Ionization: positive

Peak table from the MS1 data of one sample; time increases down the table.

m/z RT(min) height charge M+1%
148.057 1.37 3.1e1 - -
111.010 1.38 2.6e1 - -
113.963 1.38 2.1e1 - -
451.986 1.38 2.0e1 - -
453.976 1.38 1.6e1 - -
134.044 1.38 1.3e1 - -
303.973 1.38 1.0e1 - -
102.090 1.39 2.1e1 - -
147.032 1.39 1.4e1 - -
130.966 1.39 1.3e1 - -
102.054 1.40 1.6e1 - -
141.956 1.40 3.9e1 - -
189.039 1.40 2.0e1 - -
127.034 1.40 1.7e1 - -
203.052 1.40 1.1e1 - -
269.975 1.41 2.0e1 - -
158.960 1.42 1.8e1 - -
268.956 1.42 1.4e1 - -
104.053 1.43 3.5e1 - -
453.970 1.44 2.5e1 - -
113.965 1.44 2.3e1 - -
452.996 1.44 2.1e1 - -
365.103 1.44 1.8e1 - -
419.963 1.45 3.4e1 - -
588.060 1.45 2.0e1 - -
335.949 1.46 3.6e1 - -
115.039 1.46 1.6e1 - -
215.011 1.47 2.8e1 - -
427.013 1.47 1.7e1 - -
382.002 1.48 2.8e1 - -
445.984 1.48 1.2e1 - -
447.968 1.48 1.1e1 - -
222.060 1.49 2.7e1 - -
201.955 1.50 4.5e1 - -
449.976 1.50 4.4e1 - -
113.025 1.50 3.9e1 - -
450.986 1.50 3.9e1 - -
405.982 1.50 3.4e1 - -
125.023 1.50 3.3e1 - -
118.083 1.50 1.1e1 - -
244.991 1.51 1.8e1 - -
215.019 1.51 3.8e1 - -
175.025 1.51 3.4e1 - -
143.034 1.52 2.9e1 1 14
431.937 1.52 1.9e1 - -
130.966 1.52 1.3e1 - -
127.045 1.52 1.1e1 - -
874.943 1.52 1.0e1 - -
589.063 1.53 3.1e1 - -
391.976 1.54 3.0e1 - -
189.125 1.54 1.6e1 - -
427.007 1.54 1.3e1 - -
215.015 1.55 5.6e1 - -
175.019 1.55 4.0e1 - -
141.956 1.56 4.2e1 - -
442.977 1.56 3.3e1 - -
544.071 1.56 2.3e1 - -
435.982 1.56 2.0e1 - -
335.952 1.57 3.7e1 - -
407.999 1.57 1.8e1 - -
102.090 1.59 2.5e1 - -
143.037 1.59 1.5e1 - -
277.026 1.60 2.4e1 - -
588.067 1.61 1.4e1 - -
396.020 1.63 1.3e1 - -
127.038 1.65 1.3e1 - -
157.010 1.66 2.1e1 - -
102.093 1.66 1.8e1 - -
121.061 1.67 1.5e1 - -
143.960 1.68 2.1e1 - -
145.926 1.68 1.1e1 - -
348.063 1.69 3.1e1 - -
124.051 1.70 1.5e1 - -
148.063 1.70 1.4e1 - -
228.967 1.71 3.7e1 - -
229.152 1.71 2.3e1 - -
201.948 1.73 1.0e1 - -
155.004 1.73 1.4e1 - -
157.019 1.73 1.1e1 - -
814.258 1.77 1.1e1 - -
121.066 1.78 4.9e1 - -
167.057 1.78 1.4e1 - -
113.964 1.79 3.4e1 - -
313.568 1.79 3.3e1 - -
697.071 1.79 2.7e1 - -
129.020 1.79 1.8e1 - -
131.051 1.79 1.1e1 - -
538.124 1.80 4.5e1 - -
114.971 1.80 1.3e1 - -
172.056 1.80 1.3e1 - -
349.037 1.80 1.2e1 - -
190.069 1.81 2.3e1 - -
816.261 1.82 2.0e1 - -
348.077 1.82 1.5e1 - -
185.982 1.83 1.1e1 - -
130.967 1.84 2.5e1 - -
113.962 1.85 3.4e1 - -
524.196 1.85 3.3e1 - -
102.089 1.85 1.8e1 - -
259.039 1.85 1.7e1 - -
115.965 1.85 1.2e1 - -
104.103 1.85 1.0e1 - -
205.116 1.86 2.6e1 - -
119.049 1.87 5.5e1 - -
269.563 1.87 2.2e1 - -
242.558 1.87 2.0e1 - -
525.190 1.87 1.2e1 - -
145.009 1.87 1.0e1 - -
189.956 1.88 4.8e1 - -
290.976 1.88 3.7e1 - -
152.055 1.88 2.4e1 - -
450.193 1.88 2.1e1 - -
319.984 1.88 1.6e1 - -
159.029 1.88 1.0e1 - -
328.143 1.89 2.2e1 - -
319.984 1.89 1.6e1 - -
241.153 1.90 5.8e1 - -
279.107 1.90 1.9e1 - -
199.934 1.90 1.1e1 - -
142.047 1.91 3.0e1 - -
189.119 1.91 2.6e1 - -
117.940 1.92 1.1e1 - -
226.008 1.92 1.0e1 - -
169.013 1.93 2.6e1 - -
462.250 1.94 2.8e1 - -
449.214 1.95 1.3e1 - -
474.206 1.95 1.1e1 - -
111.021 1.95 1.1e1 - -
260.157 1.95 5.4e1 - -
219.131 1.98 4.4e1 - -
247.128 1.98 3.8e1 - -
121.063 1.98 2.6e1 - -
916.297 1.98 1.4e1 - -
158.962 1.99 4.2e1 - -
111.017 1.99 1.4e1 - -
145.929 1.99 1.1e1 - -
311.127 2.00 2.1e1 - -
116.069 2.02 3.0e1 - -
258.140 2.03 2.5e1 - -
322.078 2.05 1.8e1 - -
448.212 2.05 1.1e1 - -
128.951 2.07 3.7e1 - -
155.003 2.09 2.1e1 - -
184.060 2.11 2.6e1 - -
111.022 2.12 2.7e1 - -
291.085 2.12 1.6e1 - -
201.003 2.12 1.0e1 - -
251.107 2.13 2.3e1 - -
307.072 2.13 1.4e1 - -
111.015 2.13 1.1e1 - -
384.026 2.14 1.9e1 - -
115.962 2.14 1.2e1 - -
422.112 2.16 2.9e1 - -
348.128 2.16 1.1e1 - -
143.960 2.18 1.5e1 - -
338.066 2.18 1.4e1 - -
114.968 2.18 1.1e1 - -
115.967 2.19 1.5e1 - -
568.134 2.20 6.0e1 - -
203.076 2.20 2.6e1 - -
128.953 2.21 4.5e1 - -
570.123 2.21 1.2e1 - -
317.180 2.22 1.7e1 - -
166.088 2.22 1.1e1 - -
269.107 2.22 3.4e1 - -
102.091 2.22 3.0e1 - -
139.976 2.23 1.4e1 - -
275.116 2.25 1.8e1 - -
177.099 2.26 4.1e1 - -
491.194 2.26 3.3e1 - -
113.964 2.27 6.2e1 - -
323.063 2.27 2.9e1 - -
111.975 2.27 1.5e1 - -
192.082 2.27 1.2e1 - -
239.103 2.28 2.3e1 - -
128.949 2.29 3.6e1 - -
143.961 2.33 1.7e1 - -
283.129 2.34 5.7e1 - -
182.081 2.35 1.1e1 - -
152.055 2.35 1.1e1 - -
554.708 2.35 1.0e1 - -
271.074 2.38 2.9e1 - -
112.013 2.41 1.1e1 - -
305.119 2.42 2.9e1 - -
376.163 2.42 2.1e1 - -
121.087 2.42 1.4e1 - -
102.094 2.44 1.9e1 - -
554.709 2.45 1.6e1 - -
155.003 2.47 2.6e1 - -
114.967 2.47 1.7e1 - -
115.968 2.47 1.6e1 - -
111.019 2.48 3.1e1 - -
390.195 2.49 1.3e1 - -
107.053 2.50 1.1e1 - -
180.087 2.51 1.9e1 - -
115.965 2.52 1.5e1 - -
114.970 2.55 1.2e1 - -
103.053 2.55 6.1e1 - -
128.951 2.58 4.6e1 - -
745.370 2.58 4.4e1 1 30
